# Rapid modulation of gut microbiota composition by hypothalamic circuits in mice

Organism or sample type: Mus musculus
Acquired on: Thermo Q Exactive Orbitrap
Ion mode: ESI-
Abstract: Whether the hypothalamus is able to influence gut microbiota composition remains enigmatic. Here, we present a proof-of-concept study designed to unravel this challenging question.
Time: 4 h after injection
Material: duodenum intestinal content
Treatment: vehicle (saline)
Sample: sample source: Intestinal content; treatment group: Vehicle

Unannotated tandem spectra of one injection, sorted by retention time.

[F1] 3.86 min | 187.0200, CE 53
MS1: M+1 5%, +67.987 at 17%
(91.991,100%) | (133.290,69%) | (130.767,68%) | (119.329,65%) | (88.223,61%) | (71.880,61%) | (74.298,59%) | (62.924,59%) | (70.488,59%) | (51.550,56%)

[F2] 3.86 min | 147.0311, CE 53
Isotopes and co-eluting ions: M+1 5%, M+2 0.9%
(130.024,100%) | (78.708,96%) | (80.525,92%) | (143.491,89%)

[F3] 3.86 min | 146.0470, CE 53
(139.025,100%) | (58.996,100%) | (51.913,88%) | (66.002,75%) | (53.972,70%)

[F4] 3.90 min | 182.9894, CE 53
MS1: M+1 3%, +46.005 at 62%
(68.996,100%) | (112.987,24%)

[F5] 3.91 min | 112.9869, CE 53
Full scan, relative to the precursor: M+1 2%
(68.996,100%) | (112.987,4%)

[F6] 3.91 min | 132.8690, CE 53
(132.869,100%) | (68.996,93%) | (112.987,12%) | (90.859,9%)

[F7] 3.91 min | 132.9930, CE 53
(68.996,100%) | (112.987,23%) | (57.041,9%) | (50.958,8%)

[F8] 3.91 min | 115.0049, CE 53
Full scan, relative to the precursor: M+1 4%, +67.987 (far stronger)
(60.470,100%) | (70.707,94%)

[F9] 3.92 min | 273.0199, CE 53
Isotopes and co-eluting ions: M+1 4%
(68.996,100%) | (89.025,16%) | (165.048,15%) | (82.870,14%) | (172.888,14%)

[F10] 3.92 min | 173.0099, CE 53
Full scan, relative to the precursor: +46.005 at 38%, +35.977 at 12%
(148.092,100%) | (69.424,88%) | (56.358,83%) | (51.403,82%) | (56.831,75%)

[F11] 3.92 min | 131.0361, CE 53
(58.521,100%) | (83.552,100%) | (67.714,91%) | (68.470,89%) | (73.410,88%) | (71.554,86%) | (57.296,85%) | (50.581,80%)

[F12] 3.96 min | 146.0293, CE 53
(80.187,100%) | (58.996,93%) | (98.300,90%) | (90.618,84%) | (90.612,77%) | (62.648,76%) | (60.409,75%)

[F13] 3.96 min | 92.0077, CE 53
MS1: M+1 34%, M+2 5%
(54.248,100%)

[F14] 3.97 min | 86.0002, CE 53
(86.000,100%) | (68.122,7%) | (74.883,7%) | (51.113,7%) | (56.517,6%) | (51.825,6%)

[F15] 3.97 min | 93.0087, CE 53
(93.010,100%) | (65.015,86%) | (65.999,37%) | (64.007,36%) | (51.953,24%)

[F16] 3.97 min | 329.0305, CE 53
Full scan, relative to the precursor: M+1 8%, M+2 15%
(79.958,100%) | (124.009,36%) | (142.022,8%) | (156.049,8%) | (71.898,8%) | (90.008,8%) | (85.979,7%)

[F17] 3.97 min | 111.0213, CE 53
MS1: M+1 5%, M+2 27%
(111.021,100%) | (78.512,77%) | (84.970,73%) | (72.646,66%)

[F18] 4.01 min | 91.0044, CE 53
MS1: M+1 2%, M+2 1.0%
(69.202,100%)

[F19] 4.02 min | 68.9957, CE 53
(56.782,100%)

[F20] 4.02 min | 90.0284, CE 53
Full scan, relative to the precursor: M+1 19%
(90.028,100%) | (51.575,15%) | (55.562,14%) | (56.103,13%) | (53.866,12%) | (51.217,12%)

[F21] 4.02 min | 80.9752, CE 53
(74.499,100%) | (55.672,98%) | (56.257,94%) | (55.771,94%) | (52.119,89%)

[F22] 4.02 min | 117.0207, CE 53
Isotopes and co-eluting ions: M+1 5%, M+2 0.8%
(91.991,100%) | (115.199,24%) | (65.526,22%) | (65.950,22%) | (86.936,21%) | (55.383,21%) | (60.123,20%) | (65.342,20%) | (80.352,19%) | (57.274,19%)

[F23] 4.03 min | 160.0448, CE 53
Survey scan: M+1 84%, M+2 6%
(91.992,100%) | (107.507,83%) | (99.638,77%) | (146.779,70%) | (108.099,68%) | (145.888,68%) | (62.357,62%) | (55.583,58%)

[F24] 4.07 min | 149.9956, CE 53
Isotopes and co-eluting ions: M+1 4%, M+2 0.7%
(149.996,100%) | (106.006,59%) | (50.078,26%) | (79.919,24%)

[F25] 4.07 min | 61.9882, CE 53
(61.988,100%)

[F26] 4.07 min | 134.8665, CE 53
(134.867,100%) | (89.025,44%) | (92.026,19%) | (99.927,10%) | (65.015,8%) | (103.049,8%) | (81.084,8%)

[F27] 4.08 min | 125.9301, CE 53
(125.930,100%) | (91.990,62%) | (53.533,49%) | (67.764,49%) | (63.987,48%) | (69.204,48%) | (52.087,42%) | (56.119,41%)

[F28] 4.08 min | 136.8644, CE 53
(91.992,100%) | (136.864,70%) | (134.643,23%) | (81.634,21%) | (66.141,19%) | (95.591,18%) | (79.250,18%)

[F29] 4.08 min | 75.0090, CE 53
(75.009,100%)

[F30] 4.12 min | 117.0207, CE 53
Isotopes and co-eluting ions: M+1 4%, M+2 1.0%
(73.030,100%) | (117.021,25%) | (99.010,9%)

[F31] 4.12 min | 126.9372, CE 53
(82.947,100%) | (91.989,49%) | (57.971,12%) | (88.025,11%) | (54.992,11%)

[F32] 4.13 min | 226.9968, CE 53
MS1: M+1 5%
(91.992,100%) | (143.844,72%) | (86.901,62%) | (61.991,59%)

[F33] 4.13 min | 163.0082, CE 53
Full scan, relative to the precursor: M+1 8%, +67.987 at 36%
(80.966,100%) | (91.989,16%) | (91.994,15%) | (126.691,8%) | (95.322,8%) | (79.204,8%) | (66.122,7%)

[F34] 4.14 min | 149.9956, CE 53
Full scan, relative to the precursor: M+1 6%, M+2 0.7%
(91.990,100%) | (123.325,95%) | (137.882,78%) | (71.716,78%) | (75.722,66%) | (57.082,58%)

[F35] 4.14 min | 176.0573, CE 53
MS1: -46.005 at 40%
(91.991,100%) | (121.342,57%)

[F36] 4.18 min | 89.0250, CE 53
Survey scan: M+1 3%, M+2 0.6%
(89.025,100%) | (71.014,3%) | (87.010,2%)

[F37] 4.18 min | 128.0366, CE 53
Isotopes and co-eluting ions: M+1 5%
(128.037,100%) | (91.990,18%) | (86.935,14%) | (75.088,13%) | (58.899,10%)

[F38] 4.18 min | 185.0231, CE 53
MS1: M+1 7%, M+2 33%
(68.996,100%) | (86.709,26%) | (91.991,25%) | (128.644,24%) | (87.712,23%) | (130.336,22%) | (142.499,22%) | (134.462,22%) | (51.768,19%) | (75.124,18%)

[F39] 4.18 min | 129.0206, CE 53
(84.944,100%) | (91.989,64%) | (85.030,30%) | (118.936,20%) | (55.001,18%) | (58.892,16%)

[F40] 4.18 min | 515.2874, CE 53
(79.958,100%) | (407.281,62%) | (81.954,45%) | (80.966,13%) | (91.992,12%) | (106.982,9%) | (82.961,7%) | (343.265,7%) | (368.694,6%) | (124.009,6%)

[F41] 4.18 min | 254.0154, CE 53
(61.988,100%) | (91.992,40%) | (60.047,9%) | (110.956,9%) | (136.019,8%)

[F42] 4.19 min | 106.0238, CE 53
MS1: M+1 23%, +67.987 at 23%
(106.024,100%) | (76.013,44%) | (73.997,40%) | (94.085,31%)

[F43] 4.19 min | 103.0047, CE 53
(59.014,100%) | (59.649,38%) | (94.235,33%) | (52.135,27%)

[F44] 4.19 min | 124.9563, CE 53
(96.961,100%) | (118.118,15%) | (87.088,13%) | (79.958,13%)

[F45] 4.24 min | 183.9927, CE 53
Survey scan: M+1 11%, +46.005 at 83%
(68.996,100%) | (69.999,50%) | (113.990,20%) | (112.987,11%) | (91.994,11%) | (91.989,7%) | (133.041,6%) | (104.037,6%) | (178.968,5%) | (66.015,5%)

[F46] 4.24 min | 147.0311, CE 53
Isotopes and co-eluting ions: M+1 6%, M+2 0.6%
(59.014,100%) | (71.014,57%) | (91.989,56%) | (125.021,35%) | (52.921,29%)

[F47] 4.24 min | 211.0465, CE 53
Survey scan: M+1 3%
(105.021,100%) | (72.994,34%) | (91.993,26%) | (91.988,18%) | (149.930,16%) | (169.119,15%) | (145.922,14%) | (97.864,14%)

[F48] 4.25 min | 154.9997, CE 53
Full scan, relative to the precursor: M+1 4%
(83.097,100%) | (86.695,99%) | (61.374,99%) | (98.852,96%) | (62.148,93%) | (63.571,87%) | (69.105,86%) | (55.019,85%)

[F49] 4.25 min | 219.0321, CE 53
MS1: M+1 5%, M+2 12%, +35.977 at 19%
(101.006,100%) | (91.991,67%) | (68.996,59%) | (219.033,41%) | (95.112,27%)

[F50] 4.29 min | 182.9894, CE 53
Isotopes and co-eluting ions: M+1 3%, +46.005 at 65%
(68.996,100%) | (112.987,25%)

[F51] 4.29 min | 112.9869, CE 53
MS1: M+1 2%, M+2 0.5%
(68.996,100%) | (112.987,3%)

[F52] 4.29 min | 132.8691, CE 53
(68.996,100%) | (132.869,87%) | (112.987,15%) | (62.934,9%) | (91.991,9%) | (71.014,9%) | (61.995,8%) | (84.948,7%) | (52.985,6%)

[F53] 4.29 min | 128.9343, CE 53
(84.944,100%) | (85.030,28%) | (91.992,21%) | (59.854,14%) | (50.173,14%)

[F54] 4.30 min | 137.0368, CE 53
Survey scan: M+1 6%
(93.047,100%) | (66.035,17%) | (91.993,5%)

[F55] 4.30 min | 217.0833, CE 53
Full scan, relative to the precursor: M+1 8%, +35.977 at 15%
(101.073,100%) | (113.073,90%) | (119.882,42%) | (92.118,38%)

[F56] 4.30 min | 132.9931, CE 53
(68.996,100%) | (91.990,28%) | (112.987,22%) | (71.014,18%)

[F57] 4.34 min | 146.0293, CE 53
(91.992,100%) | (58.996,75%) | (88.875,68%) | (69.984,63%)

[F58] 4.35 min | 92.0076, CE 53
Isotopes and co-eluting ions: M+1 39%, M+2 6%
(82.411,100%) | (65.228,86%) | (53.180,80%)

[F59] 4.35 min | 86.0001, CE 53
(86.000,100%) | (76.474,5%) | (55.717,5%)

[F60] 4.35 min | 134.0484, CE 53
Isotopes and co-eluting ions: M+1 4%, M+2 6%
(134.049,100%) | (107.037,41%) | (91.992,31%) | (92.026,17%) | (53.938,11%)

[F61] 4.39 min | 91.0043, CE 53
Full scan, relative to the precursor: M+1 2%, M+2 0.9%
(87.120,100%) | (71.218,77%) | (50.865,77%) | (63.102,75%)

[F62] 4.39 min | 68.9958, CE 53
(54.185,100%) | (59.567,97%) | (58.240,94%) | (60.971,93%)

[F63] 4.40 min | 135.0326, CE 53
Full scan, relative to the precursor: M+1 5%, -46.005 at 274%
(92.026,100%) | (135.033,65%) | (65.015,44%) | (66.010,17%) | (89.025,5%) | (106.030,4%) | (133.017,4%)

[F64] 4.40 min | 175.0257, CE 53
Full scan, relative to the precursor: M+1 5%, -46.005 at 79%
(87.009,100%) | (69.035,61%) | (89.045,44%) | (58.030,42%) | (115.064,31%) | (75.054,27%)

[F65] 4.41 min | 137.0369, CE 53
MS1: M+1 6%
(94.050,100%) | (91.993,65%) | (93.047,28%) | (94.044,24%) | (67.038,16%) | (98.910,11%)

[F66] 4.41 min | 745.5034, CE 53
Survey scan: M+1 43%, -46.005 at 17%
(78.959,100%) | (745.504,30%) | (279.234,14%) | (255.234,10%) | (91.993,7%) | (152.998,7%) | (488.529,4%) | (538.748,4%) | (493.032,4%) | (218.858,4%)

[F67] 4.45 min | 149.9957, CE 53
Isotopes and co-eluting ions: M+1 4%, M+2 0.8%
(149.996,100%) | (106.006,55%) | (64.923,21%) | (141.093,21%)

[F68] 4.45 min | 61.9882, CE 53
(61.988,100%)

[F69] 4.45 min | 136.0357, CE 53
(93.030,100%) | (136.037,82%) | (92.026,38%) | (66.018,32%) | (65.015,30%) | (93.023,21%) | (91.991,19%) | (66.010,13%) | (67.013,9%) | (80.966,7%)

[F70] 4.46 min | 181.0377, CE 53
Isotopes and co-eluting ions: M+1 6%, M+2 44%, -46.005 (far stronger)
(92.026,100%) | (135.033,63%) | (65.015,34%) | (66.010,13%) | (80.966,9%) | (133.017,7%) | (79.958,6%) | (91.990,6%) | (76.971,6%) | (120.962,4%)

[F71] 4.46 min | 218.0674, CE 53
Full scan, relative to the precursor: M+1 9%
(91.989,100%) | (91.995,43%) | (128.037,23%) | (158.915,19%)

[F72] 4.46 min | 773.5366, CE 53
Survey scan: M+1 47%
(78.959,100%) | (773.535,31%) | (91.991,30%) | (279.234,12%) | (283.265,7%) | (96.970,6%) | (417.035,6%) | (344.903,6%) | (509.515,5%) | (262.864,5%)

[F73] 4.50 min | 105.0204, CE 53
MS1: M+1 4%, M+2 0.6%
(105.021,100%) | (72.993,38%) | (75.009,33%) | (59.014,12%)

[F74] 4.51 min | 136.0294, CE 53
(93.030,100%) | (66.018,36%) | (92.026,34%) | (65.015,33%) | (93.023,22%) | (66.009,14%) | (67.013,7%) | (67.007,4%) | (107.033,4%)

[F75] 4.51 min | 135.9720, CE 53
(93.030,100%) | (92.026,37%) | (66.018,33%) | (65.015,30%) | (93.023,20%) | (135.972,17%) | (66.010,10%) | (67.013,9%) | (134.021,4%) | (67.007,4%)

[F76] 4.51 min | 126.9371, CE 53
(82.947,100%) | (77.020,15%) | (125.080,14%)

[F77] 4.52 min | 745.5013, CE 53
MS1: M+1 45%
(78.959,100%) | (745.508,31%) | (91.994,12%) | (279.232,11%) | (91.988,9%) | (255.234,8%) | (152.998,5%) | (96.971,5%) | (121.848,4%) | (358.348,3%)

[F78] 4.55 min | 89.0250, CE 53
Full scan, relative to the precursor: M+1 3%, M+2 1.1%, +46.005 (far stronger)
(89.025,100%) | (71.014,3%) | (87.010,2%) | (80.871,1%) | (73.937,1%)

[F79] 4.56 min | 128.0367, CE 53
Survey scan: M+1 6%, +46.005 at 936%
(128.036,100%) | (91.992,23%) | (119.795,14%) | (54.994,11%)

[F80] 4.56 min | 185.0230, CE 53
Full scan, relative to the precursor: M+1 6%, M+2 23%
(68.996,100%) | (91.993,50%) | (152.936,27%) | (95.985,24%) | (179.057,24%) | (142.152,23%)

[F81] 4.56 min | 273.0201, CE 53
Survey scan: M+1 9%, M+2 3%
(68.996,100%) | (89.025,28%) | (112.987,24%) | (91.993,16%)

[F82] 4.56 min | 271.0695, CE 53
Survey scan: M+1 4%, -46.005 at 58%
(92.026,100%) | (135.033,40%) | (65.014,34%) | (91.991,18%) | (66.010,11%) | (162.027,8%) | (142.990,8%) | (93.080,7%) | (195.110,7%)

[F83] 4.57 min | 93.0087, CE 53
(93.011,100%) | (65.015,77%)

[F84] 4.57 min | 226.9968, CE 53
(91.992,100%) | (205.292,24%) | (224.264,23%) | (135.579,23%) | (114.425,22%) | (143.677,20%) | (56.295,19%) | (153.468,19%) | (74.699,19%) | (64.685,19%)

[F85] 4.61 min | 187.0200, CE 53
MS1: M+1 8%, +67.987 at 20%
(58.030,100%) | (123.263,95%) | (76.240,86%) | (55.399,82%) | (53.222,72%)

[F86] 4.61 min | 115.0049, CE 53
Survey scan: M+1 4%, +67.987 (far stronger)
(76.903,100%) | (71.014,93%)

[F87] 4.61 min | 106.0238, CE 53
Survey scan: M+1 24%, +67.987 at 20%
(106.024,100%) | (73.997,27%) | (76.013,20%) | (60.017,14%) | (88.090,14%) | (71.919,14%) | (61.092,14%) | (55.902,12%)

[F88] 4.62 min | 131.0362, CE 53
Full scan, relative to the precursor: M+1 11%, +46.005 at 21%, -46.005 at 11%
(91.993,100%) | (118.191,87%) | (91.962,83%) | (65.860,75%) | (94.837,74%) | (58.609,71%)

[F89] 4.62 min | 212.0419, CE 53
(61.988,100%) | (146.346,4%) | (59.254,4%) | (59.692,4%) | (139.590,3%) | (50.445,3%)

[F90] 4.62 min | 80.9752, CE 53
(72.054,100%) | (56.615,89%) | (50.784,83%)

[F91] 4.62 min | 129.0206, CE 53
(84.944,100%) | (91.992,29%) | (71.423,23%) | (101.673,23%) | (73.778,23%) | (62.773,20%) | (65.207,20%)

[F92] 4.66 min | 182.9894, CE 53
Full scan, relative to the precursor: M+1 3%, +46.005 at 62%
(68.996,100%) | (112.987,24%)

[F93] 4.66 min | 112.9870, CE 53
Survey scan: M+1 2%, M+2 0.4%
(68.996,100%) | (112.987,4%)

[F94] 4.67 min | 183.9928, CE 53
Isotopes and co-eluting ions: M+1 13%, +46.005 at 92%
(68.996,100%) | (69.999,51%) | (113.990,20%) | (91.991,11%) | (112.987,10%) | (100.053,7%)

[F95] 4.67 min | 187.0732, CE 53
(58.030,100%) | (91.993,54%) | (91.989,44%) | (85.944,27%)

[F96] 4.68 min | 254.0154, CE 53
(61.988,100%) | (91.993,13%) | (98.018,9%) | (76.976,7%) | (199.050,7%) | (54.909,6%) | (50.995,6%) | (52.973,5%)

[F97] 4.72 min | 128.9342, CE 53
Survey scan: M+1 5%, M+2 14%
(84.944,100%) | (85.030,15%) | (91.993,12%) | (72.040,11%)

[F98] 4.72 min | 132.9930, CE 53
(68.996,100%) | (71.014,16%) | (112.988,13%) | (91.994,12%)

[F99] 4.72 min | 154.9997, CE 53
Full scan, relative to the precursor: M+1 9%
(55.019,100%) | (91.989,52%) | (127.003,40%) | (67.036,28%)

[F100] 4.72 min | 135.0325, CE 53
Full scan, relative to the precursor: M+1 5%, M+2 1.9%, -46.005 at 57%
(93.047,100%) | (91.993,25%) | (93.035,24%) | (83.951,20%) | (64.915,18%) | (65.999,18%) | (63.066,16%)
